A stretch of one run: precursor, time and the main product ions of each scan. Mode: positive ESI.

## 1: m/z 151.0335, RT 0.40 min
[82.0140,0.20],
[86.9928,0.16],
[87.0442,0.56],
[100.0244,0.48],
[105.0034,0.22],
[105.0370,0.15],
[110.0088,0.22],
[110.0488,0.03],
[118.0349,0.11],
[119.0540,0.01],
[123.0138,0.02],
[128.0193,1.00],
[133.0318,0.52],
[146.0299,0.12],
[151.0352,0.01]

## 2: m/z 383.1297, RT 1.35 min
[106.0417,0.01],
[127.8491,0.01],
[131.8266,0.01],
[144.0817,0.01],
[221.0138,0.15],
[223.0293,1.00],
[239.0243,0.07],
[241.0400,0.12],
[245.0394,0.01],
[264.0579,0.02],
[302.3085,0.01]

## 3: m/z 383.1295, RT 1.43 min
[82.9724,0.01],
[221.0141,0.17],
[223.0291,1.00],
[239.0240,0.05],
[241.0396,0.13],
[264.0561,0.02]

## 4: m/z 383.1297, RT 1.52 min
[82.9095,0.01],
[144.0810,0.01],
[146.8961,0.01],
[152.9468,0.01],
[184.1235,0.01],
[221.0138,0.15],
[223.0292,1.00],
[239.0234,0.06],
[241.0398,0.12],
[264.0551,0.01],
[383.1289,0.01]

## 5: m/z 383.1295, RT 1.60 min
[92.8693,0.01],
[221.0136,0.15],
[223.0291,1.00],
[239.0237,0.06],
[241.0401,0.13],
[241.1462,0.01],
[264.0551,0.02],
[267.8354,0.01],
[272.1694,0.01]

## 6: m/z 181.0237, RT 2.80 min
[83.0488,0.05],
[111.9684,0.44],
[116.9716,0.06],
[123.0801,0.08],
[125.0597,0.05],
[129.9789,0.13],
[130.1610,0.04],
[135.0815,0.04],
[139.9633,0.10],
[140.0682,1.00],
[157.9743,0.09],
[163.1119,0.08],
[164.0823,0.04],
[181.0237,0.88]

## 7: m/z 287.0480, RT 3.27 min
[81.0337,0.09],
[100.1122,0.04],
[105.0698,0.04],
[128.9636,0.03],
[136.9686,0.02],
[150.9838,0.10],
[162.9845,0.04],
[178.9793,0.08],
[179.0149,0.10],
[180.9946,0.07],
[192.9944,0.10],
[194.0880,0.02],
[219.0605,0.05],
[223.0053,1.00],
[241.0168,0.15],
[246.0216,0.17],
[264.0325,0.12]

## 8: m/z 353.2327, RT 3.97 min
[184.0394,0.02],
[312.0630,1.00],
[317.1786,0.09],
[335.1870,0.12],
[335.2213,0.03],
[336.0866,0.01],
[353.2303,0.82]

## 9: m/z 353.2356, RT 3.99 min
[312.0631,1.00],
[317.1786,0.07],
[335.1892,0.08],
[335.2217,0.02],
[353.2308,0.28]

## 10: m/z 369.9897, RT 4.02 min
[137.8541,0.02],
[140.1282,0.02],
[168.0444,0.07],
[181.0224,0.02],
[189.1585,0.03],
[200.9366,0.03],
[233.0830,0.12],
[260.0705,0.03],
[261.0781,0.18],
[288.0659,0.04],
[289.0718,0.04],
[351.9794,0.03],
[369.9899,1.00]

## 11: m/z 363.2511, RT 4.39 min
[90.9766,0.11],
[119.0853,0.05],
[158.9647,0.06],
[244.2664,0.06],
[301.9029,0.06],
[345.2030,0.21],
[363.2507,1.00]

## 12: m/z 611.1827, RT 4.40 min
[75.9747,0.04],
[80.0338,0.04],
[121.0283,0.10],
[201.8682,0.05],
[244.1400,0.05],
[246.0918,0.06],
[260.0716,0.08],
[261.0797,0.07],
[274.0861,0.06],
[293.1034,0.06],
[300.0642,0.12],
[407.9132,0.04],
[439.1059,0.10],
[533.1492,1.00],
[561.1442,0.31],
[573.5197,0.05]

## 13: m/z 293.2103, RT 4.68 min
[79.0544,0.06],
[81.0700,0.09],
[83.0857,0.02],
[91.0542,0.04],
[93.0699,0.17],
[95.0492,0.05],
[95.0854,0.07],
[97.1008,0.03],
[99.0807,0.03],
[105.0695,0.05],
[107.0855,0.20],
[109.0647,0.03],
[109.1010,0.03],
[111.0442,0.02],
[119.0856,0.05],
[121.1010,0.04],
[131.0854,0.04],
[133.1009,0.07],
[145.1008,0.04],
[147.1166,0.03],
[149.0961,0.03],
[149.1323,0.18],
[151.1122,0.08],
[159.1167,0.07],
[161.0960,0.04],
[165.1277,0.03],
[167.1071,0.02],
[177.1270,0.04],
[179.1054,0.03],
[205.1234,0.02],
[219.1376,0.02],
[229.1969,0.02],
[239.1803,0.02],
[257.1899,0.05],
[275.2006,0.25],
[293.2090,1.00]

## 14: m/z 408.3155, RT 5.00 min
[80.0637,0.01],
[81.0701,0.04],
[93.0700,0.03],
[95.0856,0.04],
[107.0856,0.03],
[109.1013,0.04],
[121.1012,0.04],
[123.1167,0.02],
[133.1015,0.02],
[135.1171,0.03],
[136.0618,1.00],
[149.1333,0.02],
[163.1485,0.02],
[177.1638,0.02],
[180.9556,0.01],
[203.1799,0.02],
[390.2690,0.19],
[408.3130,0.56]

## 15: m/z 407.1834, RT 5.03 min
[91.8649,0.02],
[198.0361,0.02],
[389.2664,0.40],
[407.1832,1.00]

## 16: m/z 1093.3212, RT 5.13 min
[397.1332,0.04],
[398.1422,0.06],
[412.1172,0.02],
[425.1293,0.02],
[489.1580,0.01],
[490.1622,0.04],
[491.1748,0.18],
[501.1574,0.02],
[517.1495,0.02],
[518.1623,0.05],
[519.1702,0.50],
[546.1573,0.20],
[547.1641,1.00]

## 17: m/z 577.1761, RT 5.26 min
[85.9669,0.02],
[297.2022,0.02],
[411.1115,0.03],
[490.1673,0.08],
[517.1524,0.09],
[518.1606,0.12],
[533.1530,0.04],
[534.1574,1.00],
[545.1489,0.08],
[546.1578,0.18],
[549.1809,0.66],
[577.1759,0.55]

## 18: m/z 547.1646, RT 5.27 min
[195.0036,0.01],
[343.2224,0.02],
[383.1172,0.01],
[385.1342,0.01],
[396.1258,0.02],
[397.1336,0.12],
[398.1414,0.15],
[399.1272,0.01],
[412.1198,0.02],
[425.1285,0.03],
[473.1599,0.01],
[474.1670,0.02],
[489.1609,0.01],
[490.1656,0.07],
[491.1750,0.42],
[501.1571,0.02],
[502.1637,0.02],
[517.1518,0.01],
[518.1585,0.08],
[519.1697,0.79],
[547.1633,1.00]

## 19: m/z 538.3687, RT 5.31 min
[84.9389,0.01],
[140.0681,0.51],
[235.7427,0.01],
[417.2975,1.00],
[421.2920,0.02],
[435.3084,0.14],
[437.4130,0.01],
[451.2979,0.17],
[538.3676,0.33]

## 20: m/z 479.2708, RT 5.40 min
[97.0285,1.00],
[104.9685,0.04],
[113.0032,0.02],
[122.9780,0.02],
[138.9735,0.03],
[164.9893,0.05],
[194.9997,0.26],
[237.0105,0.14],
[261.9144,0.02],
[337.1288,0.02],
[341.7209,0.02],
[343.2217,0.03],
[433.2580,0.02],
[451.2723,0.04],
[461.2567,0.02],
[479.2713,0.91]

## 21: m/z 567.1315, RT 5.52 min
[191.0403,0.05],
[222.9040,0.04],
[223.9073,0.04],
[236.1472,0.04],
[282.8208,0.04],
[320.3529,0.04],
[499.3116,0.24],
[510.3924,0.04],
[567.1312,1.00]

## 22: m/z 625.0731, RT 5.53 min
[80.9483,0.05],
[140.1425,0.03],
[283.3448,0.04],
[397.1361,0.04],
[476.0523,0.05],
[488.1542,0.05],
[490.1708,0.05],
[499.3123,0.06],
[569.0815,0.19],
[596.0567,0.06],
[597.0779,0.34],
[625.0704,1.00]

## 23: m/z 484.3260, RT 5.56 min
[140.8522,0.02],
[179.9116,0.02],
[352.2818,0.02],
[379.3194,0.05],
[380.3217,0.06],
[381.3249,0.19],
[386.0875,0.02],
[395.3151,0.04],
[396.3190,0.14],
[397.3195,0.62],
[438.2566,0.03],
[484.3290,1.00]

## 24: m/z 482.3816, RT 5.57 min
[379.3184,0.32],
[395.3133,1.00],
[482.3817,0.38]

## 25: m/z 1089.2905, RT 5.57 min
[333.8322,0.01],
[376.7505,0.01],
[396.1250,0.02],
[452.0275,0.01],
[471.1512,0.01],
[488.1526,0.04],
[489.1596,0.15],
[499.1438,0.02],
[500.1511,0.02],
[515.1395,0.02],
[516.1473,0.03],
[517.1532,0.11],
[528.1476,0.09],
[544.1426,0.09],
[545.1495,1.00],
[613.8140,0.01]

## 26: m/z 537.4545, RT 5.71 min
[86.0814,0.01],
[92.0455,0.01],
[178.9319,0.01],
[196.1845,0.01],
[287.9121,0.01],
[393.3633,0.01],
[421.2406,0.02],
[430.2853,0.02],
[433.3306,0.01],
[434.3343,0.04],
[442.8229,0.01],
[449.2349,0.04],
[449.3237,0.03],
[450.3273,0.16],
[494.2716,0.02],
[519.2759,0.12],
[537.4514,1.00]

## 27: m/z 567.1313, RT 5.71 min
[89.9824,0.03],
[504.4087,0.05],
[567.1324,1.00]

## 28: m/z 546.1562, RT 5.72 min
[161.1234,0.01],
[396.1224,0.02],
[397.1323,0.02],
[400.1195,0.03],
[425.1286,0.05],
[472.1546,0.01],
[473.1603,0.01],
[476.7198,0.01],
[489.1588,0.07],
[490.1633,0.10],
[500.1467,0.02],
[501.1609,0.05],
[516.1426,0.02],
[517.1531,0.18],
[518.1608,0.20],
[529.1561,0.06],
[546.1561,1.00]

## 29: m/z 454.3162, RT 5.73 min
[93.0698,0.07],
[99.0805,0.08],
[121.0643,0.10],
[123.0807,0.06],
[139.0757,0.06],
[149.0596,0.27],
[153.0898,0.04],
[166.0867,0.25],
[167.0701,0.08],
[181.0862,0.12],
[184.0958,0.06],
[194.0811,1.00],
[195.0648,0.23],
[199.0962,0.09],
[212.0916,0.11],
[227.0917,0.09],
[303.8094,0.04],
[304.1468,0.04],
[315.9972,0.12],
[324.2155,0.04],
[391.4253,0.03],
[419.9333,0.04]

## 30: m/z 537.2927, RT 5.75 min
[120.9871,0.08],
[193.9263,0.04],
[238.8438,0.04],
[361.2682,0.10],
[434.3318,0.06],
[449.3194,0.04],
[450.3281,0.21],
[519.2796,0.10],
[537.2953,1.00]

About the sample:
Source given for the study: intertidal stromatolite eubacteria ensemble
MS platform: Q Exactive
Study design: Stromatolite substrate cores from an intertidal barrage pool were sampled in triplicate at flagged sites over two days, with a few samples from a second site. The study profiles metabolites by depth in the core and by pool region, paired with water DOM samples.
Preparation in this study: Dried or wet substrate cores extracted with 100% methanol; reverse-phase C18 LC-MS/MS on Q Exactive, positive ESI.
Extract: methanol (100%)
Material: stromatolite substrate core
Method: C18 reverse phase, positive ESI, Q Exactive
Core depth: top
Time: day 2
Setting: Lower of pool
Title: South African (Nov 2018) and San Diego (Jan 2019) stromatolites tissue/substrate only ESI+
